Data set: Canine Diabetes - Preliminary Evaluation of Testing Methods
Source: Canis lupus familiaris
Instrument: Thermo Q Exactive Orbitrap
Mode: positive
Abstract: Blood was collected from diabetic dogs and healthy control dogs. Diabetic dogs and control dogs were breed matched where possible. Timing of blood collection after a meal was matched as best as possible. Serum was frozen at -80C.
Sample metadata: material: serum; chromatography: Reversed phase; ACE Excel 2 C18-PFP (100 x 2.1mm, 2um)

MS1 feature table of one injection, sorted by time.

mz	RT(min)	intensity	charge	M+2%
70.991	13.88	1.7e5	-	-
158.986	13.88	1.6e5	-	-
445.255	13.88	3.1e5	1	-
92.503	13.88	2.7e5	-	-
411.093	13.90	3.9e5	1	22
389.110	13.90	3.4e5	1	23
209.153	13.91	5.6e5	-	-
70.991	13.91	1.7e5	-	-
89.008	13.92	6.3e5	-	-
303.231	13.92	3.3e5	1	-
91.008	13.92	3.2e5	-	-
89.008	13.95	6.2e5	-	-
508.375	13.96	3.3e5	-	-
89.008	13.97	6.3e5	-	-
70.991	13.97	1.6e5	-	-
181.988	13.98	3.9e5	-	-
119.025	13.99	1.7e5	-	-
548.370	14.00	3.5e5	1	-
89.507	14.03	1.3e6	-	-
81.520	14.03	1.3e6	-	-
100.014	14.03	1.6e5	-	-
92.503	14.05	2.9e5	-	-
89.507	14.07	1.3e6	-	-
89.008	14.07	6.8e5	-	-
91.008	14.07	3.5e5	-	-
92.503	14.07	2.9e5	-	-
702.562	14.07	2.0e5	-	-
91.008	14.09	3.0e5	-	-
70.991	14.11	1.8e5	-	-
249.184	14.12	8.6e5	1	-
89.008	14.12	6.5e5	1	53
366.321	14.12	4.3e5	1	-
371.277	14.12	2.3e5	1	-
349.293	14.12	1.6e5	-	-
81.520	14.13	1.1e6	-	-
89.507	14.13	1.3e6	-	-
70.991	14.13	1.8e5	-	-
363.219	14.15	3.5e5	1	-
89.008	14.16	6.5e5	-	-
351.282	14.18	2.3e5	-	-
81.520	14.18	1.1e6	-	-
228.592	14.18	1.6e5	2	-
277.179	14.19	1.2e6	1	-
89.008	14.19	6.1e5	-	-
322.294	14.19	5.6e5	1	-
203.106	14.19	4.2e5	1	-
327.250	14.19	4.2e5	1	-
322.237	14.19	3.4e5	1	-
305.268	14.19	3.1e5	1	-
318.062	14.19	1.6e5	-	-
161.096	14.19	2.0e5	-	-
228.268	14.20	2.3e5	1	-
213.184	14.22	2.2e5	-	-
89.507	14.23	1.3e6	-	-
342.277	14.23	3.3e5	-	-
400.763	14.23	2.8e5	-	-
111.038	14.24	5.2e5	-	-
283.262	14.25	2.0e5	1	-
110.988	14.26	2.5e5	-	-
89.507	14.26	1.3e6	-	-
342.778	14.26	1.7e5	-	-
365.298	14.26	2.2e5	-	-
110.989	14.27	2.9e5	-	-
89.008	14.27	6.3e5	-	-
352.290	14.27	6.1e5	-	-
89.507	14.28	1.1e6	-	-
701.557	14.28	4.0e5	-	-
482.323	14.28	3.0e5	1	-
218.153	14.28	1.3e6	1	-
233.189	14.28	1.3e6	1	-
283.224	14.28	2.7e5	1	-
251.200	14.28	5.3e5	1	-
261.242	14.28	2.2e5	1	-
219.174	14.29	5.2e5	1	-
70.991	14.29	1.7e5	-	-
91.008	14.30	3.2e5	-	-
81.520	14.32	8.8e5	-	-
89.507	14.32	1.1e6	-	-
111.038	14.32	5.2e5	-	-
269.247	14.32	2.4e5	1	-
89.008	14.33	6.6e5	-	-
343.285	14.33	1.0e6	-	-
283.262	14.34	2.3e5	-	-
91.008	14.36	3.3e5	-	-
458.346	14.36	2.0e5	-	-
81.520	14.37	9.0e5	-	-
89.008	14.37	6.2e5	-	-
89.507	14.37	1.1e6	-	-
343.786	14.38	4.4e5	-	-
356.293	14.38	2.5e5	-	-
70.991	14.38	1.9e5	-	-
284.910	14.39	2.0e5	-	-
81.520	14.40	7.7e5	-	-
89.507	14.40	1.1e6	-	-
89.008	14.40	6.5e5	-	-
328.320	14.40	2.0e5	1	-
310.309	14.40	1.8e5	1	-
91.008	14.41	3.3e5	-	-
70.991	14.41	1.7e5	-	-
414.320	14.42	2.4e5	1	-
81.520	14.42	8.4e5	-	-
91.008	14.43	3.8e5	-	-
419.276	14.43	1.8e5	1	-
89.008	14.43	6.4e5	-	-
110.989	14.43	2.9e5	-	-
70.991	14.43	1.9e5	-	-
81.520	14.44	8.6e5	-	-
283.262	14.44	6.1e5	1	-
311.161	14.44	5.7e5	2	-
331.674	14.44	2.4e5	2	-
312.160	14.44	2.1e5	1	-
310.162	14.44	1.6e5	-	-
184.072	14.45	1.6e5	-	-
546.352	14.45	2.9e5	1	-
227.200	14.47	1.7e5	-	-
111.038	14.48	5.2e5	-	-
370.294	14.49	2.5e5	1	-
310.650	14.49	2.3e5	-	-
81.520	14.49	6.9e5	-	-
89.507	14.49	1.0e6	-	-
375.250	14.50	2.0e5	1	-
89.008	14.50	6.7e5	-	-
91.008	14.50	3.4e5	-	-
92.503	14.50	2.9e5	-	-
328.320	14.52	1.7e5	-	-
310.309	14.52	1.7e5	-	-
277.179	14.52	7.0e5	1	-
262.143	14.52	3.0e5	1	-
91.008	14.53	3.6e5	-	-
89.507	14.54	1.0e6	-	-
111.051	14.55	2.9e5	-	-
97.514	14.55	1.7e5	-	-
81.520	14.56	6.9e5	-	-
91.008	14.56	3.4e5	-	-
221.153	14.56	1.7e5	-	-
89.008	14.57	6.3e5	-	-
92.503	14.57	2.8e5	-	-
70.991	14.57	1.8e5	-	-
283.262	14.58	4.2e5	1	-
91.008	14.58	2.8e5	-	-
729.589	14.58	3.5e5	-	-
163.075	14.59	6.0e5	1	-
365.135	14.59	4.7e5	-	-
343.153	14.59	3.4e5	1	-
360.179	14.59	2.2e5	1	-
526.430	14.61	2.0e5	-	-
312.660	14.62	2.8e5	-	-
321.165	14.62	2.3e5	2	-
91.008	14.63	2.4e5	-	-
333.672	14.63	1.6e5	2	-
104.107	14.63	8.7e5	-	-
111.038	14.63	7.6e5	-	-
309.663	14.63	3.7e5	-	-
310.161	14.63	7.5e5	2	-
320.167	14.63	6.1e5	2	-
332.672	14.64	8.5e5	2	-
552.329	14.64	4.9e5	2	-
302.175	14.64	4.2e5	2	-
121.023	14.64	2.3e5	-	-
281.662	14.64	2.0e5	2	-
312.159	14.64	7.2e5	1	6
99.531	14.65	1.8e5	-	-
424.362	14.65	3.2e5	1	-
89.507	14.65	7.3e5	-	-
90.526	14.66	5.2e5	-	-
91.008	14.66	2.9e5	-	-
703.573	14.66	1.2e6	-	-
92.503	14.67	2.4e5	-	-
704.576	14.68	5.8e5	-	-
70.991	14.68	1.6e5	-	-
482.404	14.68	4.7e5	-	-
81.520	14.70	5.1e5	-	-
91.008	14.70	3.1e5	-	-
89.507	14.71	8.1e5	-	-
275.257	14.71	1.7e5	-	-
313.142	14.71	4.4e5	1	-
205.085	14.71	1.1e6	1	-
229.582	14.71	4.7e5	2	-
297.240	14.71	1.9e5	1	-
209.069	14.72	3.3e5	2	-
230.580	14.72	1.9e5	2	-
730.592	14.72	1.6e5	-	-
301.140	14.72	1.7e5	-	-
380.336	14.73	4.9e5	1	-
550.385	14.73	2.9e5	1	-
110.989	14.73	2.8e5	-	-
228.232	14.73	2.5e5	1	-
385.291	14.73	2.4e5	-	-
363.309	14.73	1.6e5	1	-
89.507	14.74	8.6e5	-	-
89.008	14.74	5.8e5	-	-
81.520	14.74	5.4e5	-	-
91.008	14.74	3.9e5	-	-
140.068	14.75	2.5e5	-	-
89.507	14.75	8.2e5	-	-
70.991	14.75	1.7e5	-	-
443.333	14.76	4.0e5	-	-
421.351	14.76	1.6e5	1	-
438.378	14.77	8.1e5	1	-
91.008	14.77	3.2e5	-	-
256.299	14.77	3.4e5	-	-
89.507	14.77	8.7e5	-	-
89.008	14.79	5.3e5	-	-
70.991	14.79	1.8e5	-	-
81.520	14.80	5.0e5	-	-
89.507	14.80	8.4e5	-	-
319.283	14.81	3.0e5	-	-
336.310	14.81	5.7e5	1	-
463.130	14.81	5.9e5	1	28
341.265	14.81	3.3e5	-	-
223.063	14.81	2.2e5	-	-
190.071	14.81	1.9e5	-	-
445.119	14.82	5.9e5	1	29
480.156	14.82	5.6e5	1	27
485.112	14.82	3.8e5	1	30
286.310	14.83	3.5e5	-	-
89.008	14.83	4.7e5	-	-
70.991	14.83	1.8e5	-	-
394.352	14.84	1.2e6	1	-
399.307	14.84	5.0e5	-	-
377.325	14.84	3.5e5	1	-
352.791	14.84	2.8e5	-	-
89.507	14.85	7.7e5	-	-
110.990	14.85	2.7e5	-	-
89.008	14.85	5.1e5	-	-
424.341	14.85	2.8e5	1	-
89.507	14.86	8.6e5	-	-
109.022	14.86	5.1e5	-	-
81.520	14.87	4.4e5	-	-
70.991	14.87	1.7e5	-	-
638.402	14.88	1.8e5	1	-
89.008	14.90	5.8e5	-	-
81.520	14.90	4.4e5	-	-
89.507	14.91	8.4e5	-	-
275.257	14.92	2.2e5	-	-
71.085	14.92	2.0e5	-	-
355.281	14.92	4.8e5	-	-
333.298	14.93	4.0e5	-	-
304.298	14.93	3.1e5	1	-
84.057	14.93	2.2e5	-	-
350.325	14.93	8.6e5	1	-
120.025	14.94	8.7e5	-	-
91.008	14.94	3.1e5	-	-
92.503	14.94	3.0e5	-	-
121.023	14.94	4.1e5	-	-
574.575	14.94	2.3e5	-	-
70.991	14.94	1.9e5	-	-
84.064	14.95	1.3e6	-	-
89.008	14.95	5.6e5	-	-
110.023	14.95	3.6e5	-	-
71.085	14.95	3.9e5	-	-
111.038	14.95	7.6e5	-	-
108.518	14.95	2.4e5	-	-
70.991	14.95	1.6e5	-	-
299.256	14.96	2.1e5	-	-
802.536	14.96	2.3e5	1	-
84.057	14.96	2.3e5	-	-
92.503	14.98	2.8e5	-	-
242.379	14.98	4.8e5	-	-
81.520	14.98	3.5e5	-	-
91.008	14.98	3.2e5	-	-
242.678	14.98	1.7e5	-	-
71.085	14.99	2.3e5	-	-
70.991	14.99	1.7e5	-	-
89.008	14.99	5.2e5	-	-
81.520	15.01	3.3e5	-	-
89.507	15.02	7.6e5	-	-
89.008	15.03	5.3e5	-	-
109.022	15.03	5.0e5	-	-
81.520	15.03	3.8e5	-	-
111.051	15.03	2.9e5	-	-
199.169	15.04	4.7e5	1	-
91.008	15.04	3.5e5	-	-
111.116	15.04	2.1e5	-	-
70.991	15.04	1.7e5	-	-
92.503	15.04	2.9e5	-	-
89.008	15.05	4.9e5	-	-
110.989	15.05	2.8e5	-	-
92.503	15.05	2.8e5	-	-
85.076	15.06	4.6e5	-	-
89.507	15.06	7.3e5	-	-
113.070	15.07	2.1e5	-	-
81.520	15.08	3.5e5	-	-
70.991	15.08	1.9e5	-	-
399.307	15.08	1.7e5	1	-
89.008	15.08	5.0e5	-	-
90.526	15.08	4.4e5	-	-
113.070	15.09	1.6e5	-	-
91.008	15.10	3.8e5	-	-
85.076	15.10	3.5e5	-	-
371.182	15.12	2.6e5	1	-
366.226	15.12	1.6e5	1	-
89.507	15.12	7.0e5	-	-
349.200	15.12	2.7e5	1	-
149.023	15.12	1.6e5	-	-
70.991	15.13	1.6e5	-	-
91.008	15.13	3.1e5	-	-
300.289	15.14	3.6e5	1	-
89.507	15.14	7.1e5	-	-
85.076	15.14	3.5e5	-	-
110.989	15.15	2.8e5	-	-
91.008	15.15	3.2e5	-	-
81.520	15.16	3.4e5	-	-
89.507	15.16	6.4e5	-	-
89.008	15.17	4.9e5	-	-
407.747	15.18	1.9e5	-	-
113.070	15.19	1.6e5	-	-
89.507	15.19	7.8e5	-	-
125.096	15.20	4.9e5	1	-
443.239	15.20	3.5e5	1	13
438.284	15.20	2.1e5	1	-
279.158	15.20	1.9e5	-	-
89.008	15.20	4.4e5	-	-
91.008	15.20	3.1e5	-	-
92.503	15.22	3.1e5	-	-
538.385	15.23	2.6e5	1	-
111.053	15.23	2.2e5	-	-
149.023	15.23	1.8e5	-	-
407.278	15.24	6.3e5	1	-
81.520	15.24	3.3e5	-	-
429.260	15.24	3.7e5	1	-
85.076	15.25	3.4e5	-	-
113.070	15.25	1.7e5	-	-
91.008	15.25	3.2e5	-	-
70.991	15.26	1.9e5	-	-
85.076	15.27	2.7e5	-	-
89.507	15.28	6.7e5	-	-
110.990	15.28	2.7e5	-	-
356.351	15.28	2.5e5	1	-
70.991	15.28	1.6e5	-	-
89.008	15.28	4.9e5	-	-
91.008	15.28	3.3e5	-	-
113.070	15.28	1.9e5	-	-
338.341	15.29	1.9e5	1	-
70.991	15.29	1.6e5	-	-
89.507	15.30	7.0e5	-	-
89.008	15.30	4.6e5	-	-
92.503	15.32	2.7e5	-	-
89.507	15.33	6.4e5	-	-
303.231	15.33	5.2e5	1	-
113.070	15.34	4.4e5	-	-
81.520	15.34	3.0e5	-	-
140.082	15.34	1.8e5	-	-
126.102	15.34	1.6e5	-	-
81.045	15.35	2.4e5	-	-
128.118	15.35	1.7e5	-	-
70.991	15.35	2.1e5	-	-
91.008	15.36	3.2e5	-	-
85.076	15.37	6.3e5	-	-
89.507	15.37	5.8e5	-	-
356.351	15.37	2.6e5	1	-
89.008	15.37	4.4e5	-	-
70.991	15.37	1.8e5	-	-
85.076	15.39	1.1e6	-	-
113.070	15.39	3.3e5	-	-
70.991	15.39	1.7e5	-	-
89.507	15.40	6.2e5	-	-
110.989	15.41	2.8e5	-	-
85.076	15.41	3.0e5	-	-
85.076	15.44	4.2e5	-	-
89.507	15.44	6.0e5	-	-
89.008	15.45	4.4e5	-	-
92.503	15.45	3.2e5	-	-
852.552	15.45	2.4e5	-	-
70.991	15.46	2.0e5	-	-
109.022	15.47	3.9e5	-	-
279.231	15.47	2.8e5	1	-
335.151	15.47	2.5e5	1	36
89.008	15.47	4.5e5	-	-
81.520	15.47	2.8e5	-	-
279.158	15.48	1.7e5	1	-
85.076	15.48	1.1e6	-	-
103.086	15.48	1.6e5	-	-
407.278	15.48	1.6e5	1	-
113.070	15.50	1.9e5	-	-
404.045	15.50	1.7e5	1	-
403.047	15.50	2.3e5	2	-
626.087	15.50	7.2e5	1	35
128.118	15.51	1.7e5	-	-
89.008	15.51	4.1e5	-	-
85.076	15.52	2.7e5	-	-
89.507	15.53	5.7e5	-	-
70.991	15.53	1.9e5	-	-
91.008	15.53	3.6e5	-	-
754.536	15.53	2.3e5	-	-
89.507	15.55	6.0e5	-	-
419.747	15.58	3.0e5	-	-
85.076	15.59	2.8e5	-	-
89.507	15.59	5.6e5	-	-
92.503	15.59	2.8e5	-	-
89.008	15.60	4.6e5	-	-
91.008	15.61	3.4e5	-	-
81.520	15.61	2.8e5	-	-
85.076	15.61	2.7e5	-	-
89.008	15.61	4.3e5	-	-
85.076	15.63	4.2e5	-	-
402.357	15.63	2.3e5	-	-
110.990	15.63	3.2e5	-	-
856.583	15.64	4.0e5	1	-
111.053	15.64	1.9e5	-	-
